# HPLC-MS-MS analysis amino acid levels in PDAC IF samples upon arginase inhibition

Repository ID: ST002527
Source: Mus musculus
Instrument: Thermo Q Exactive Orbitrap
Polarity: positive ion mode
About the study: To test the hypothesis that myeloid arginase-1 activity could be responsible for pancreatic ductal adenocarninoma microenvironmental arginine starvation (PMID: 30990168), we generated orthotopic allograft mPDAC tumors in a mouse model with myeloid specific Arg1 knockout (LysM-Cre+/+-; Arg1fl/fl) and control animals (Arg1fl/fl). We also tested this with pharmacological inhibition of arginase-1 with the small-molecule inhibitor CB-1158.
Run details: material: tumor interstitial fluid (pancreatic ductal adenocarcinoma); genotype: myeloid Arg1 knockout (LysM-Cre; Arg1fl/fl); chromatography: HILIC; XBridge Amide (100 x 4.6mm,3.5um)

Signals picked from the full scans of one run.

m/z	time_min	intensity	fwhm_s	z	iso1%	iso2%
176.875	10.48	7.6e4	51	-	-	-
248.170	10.48	6.5e4	50	-	-	-
285.995	10.48	6.4e4	21	-	-	-
321.922	10.48	5.6e4	28	-	-	-
284.003	10.48	5.4e4	23	-	-	-
347.995	10.48	4.6e4	18	-	-	-
179.994	10.48	4.4e4	35	-	-	-
259.923	10.48	4.3e4	24	-	-	-
227.223	10.48	3.6e4	114	-	-	-
366.006	10.48	3.5e4	7	-	-	-
187.155	10.50	3.5e4	25	-	-	-
152.070	10.50	3.4e4	99	-	-	-
152.888	10.50	2.6e4	12	-	-	-
266.011	10.53	3.4e4	45	-	-	-
184.064	10.56	1.7e5	15	-	-	-
130.106	10.56	4.7e4	27	-	-	-
123.091	10.56	3.9e4	91	-	-	-
198.089	10.61	7.5e4	48	-	-	-
143.024	10.61	3.6e4	24	-	-	-
407.011	10.61	2.8e4	18	-	-	-
347.074	10.63	1.8e5	36	-	-	-
143.030	10.63	1.6e5	57	-	-	-
283.045	10.63	1.2e5	30	-	-	-
217.938	10.63	1.0e5	47	-	-	-
369.056	10.63	9.2e4	30	-	-	-
348.069	10.63	6.6e4	71	-	-	-
146.982	10.63	5.0e4	15	-	-	-
106.050	10.63	2.5e4	11	-	-	-
179.982	10.66	4.6e5	50	-	-	-
142.021	10.66	6.3e4	35	-	-	-
184.046	10.66	5.8e4	55	-	-	-
281.021	10.66	5.1e4	42	-	-	-
146.159	10.66	3.5e4	43	-	-	-
110.071	10.66	3.2e4	26	-	-	-
232.958	10.66	2.8e4	36	-	-	-
188.175	10.68	3.0e5	164	1	11	-
196.878	10.68	8.5e4	82	-	-	-
173.021	10.68	8.0e4	70	-	-	-
363.048	10.68	5.1e4	35	-	-	-
299.941	10.68	4.1e4	32	-	-	-
184.089	10.68	3.9e4	53	-	-	-
170.057	10.68	3.5e4	29	-	-	-
184.054	10.68	3.4e4	15	-	-	-
207.124	10.68	2.6e4	20	-	-	-
200.996	10.68	2.6e4	12	-	-	-
142.022	10.71	4.8e4	26	-	-	-
147.078	10.71	4.5e4	17	-	-	-
118.123	10.71	2.8e4	15	-	-	-
184.101	10.73	6.2e4	36	-	-	-
304.032	10.76	1.8e5	44	-	-	-
223.032	10.76	1.7e5	58	-	-	-
389.120	10.76	9.8e4	38	-	-	-
317.056	10.76	7.9e4	190	-	-	-
341.987	10.76	7.2e4	44	-	-	-
184.087	10.76	5.0e4	55	-	-	-
181.170	10.76	2.9e4	29	-	-	-
280.096	10.76	2.8e4	20	-	-	-
422.195	10.76	2.6e4	12	-	-	-
325.092	10.78	2.4e5	39	-	-	-
242.126	10.78	1.4e5	41	-	-	-
242.642	10.78	1.2e5	12	-	-	-
185.071	10.78	1.1e5	63	-	-	-
125.000	10.78	7.3e4	53	-	-	-
484.276	10.78	6.0e4	14	-	-	-
385.030	10.78	5.0e4	33	-	-	-
181.980	10.78	3.5e4	53	-	-	-
98.984	10.78	3.4e4	61	-	-	-
284.032	10.78	3.2e4	23	-	-	-
263.205	10.78	2.8e4	9	-	-	-
165.113	10.78	2.6e4	15	-	-	-
176.092	10.78	2.5e4	18	-	-	-
367.139	10.81	3.2e5	33	1	12	-
262.050	10.81	1.1e5	17	-	-	-
282.041	10.81	8.2e4	62	-	-	-
258.663	10.81	2.8e4	8	-	-	-
224.027	10.83	2.3e5	44	-	-	-
184.080	10.83	2.3e5	29	-	-	-
184.043	10.83	5.2e4	18	-	-	-
139.123	10.83	4.0e4	70	-	-	-
342.062	10.83	3.5e4	36	-	-	-
405.094	10.83	3.1e4	14	-	-	-
218.984	10.83	2.7e4	15	-	-	-
118.081	10.86	6.7e4	11	-	-	-
147.076	10.88	6.0e5	12	-	-	-
148.004	10.88	4.9e5	6	-	-	-
140.068	10.88	3.3e5	8	-	-	-
156.042	10.88	3.2e5	8	-	-	-
280.091	10.88	3.2e5	5	-	-	-
268.998	10.88	3.0e5	6	-	-	-
135.003	10.88	2.8e5	6	-	-	-
185.959	10.88	2.7e5	6	-	-	-
284.972	10.88	2.4e5	6	-	-	-
288.074	10.88	2.4e5	6	-	-	-
156.077	10.88	2.3e5	62	-	-	-
76.076	10.88	2.2e5	20	-	-	-
342.139	10.88	2.0e5	6	-	-	-
165.088	10.88	1.7e5	74	-	-	-
143.048	10.88	1.7e5	6	-	-	-
296.066	10.88	1.6e5	6	-	-	-
137.046	10.88	1.6e5	18	1	19	-
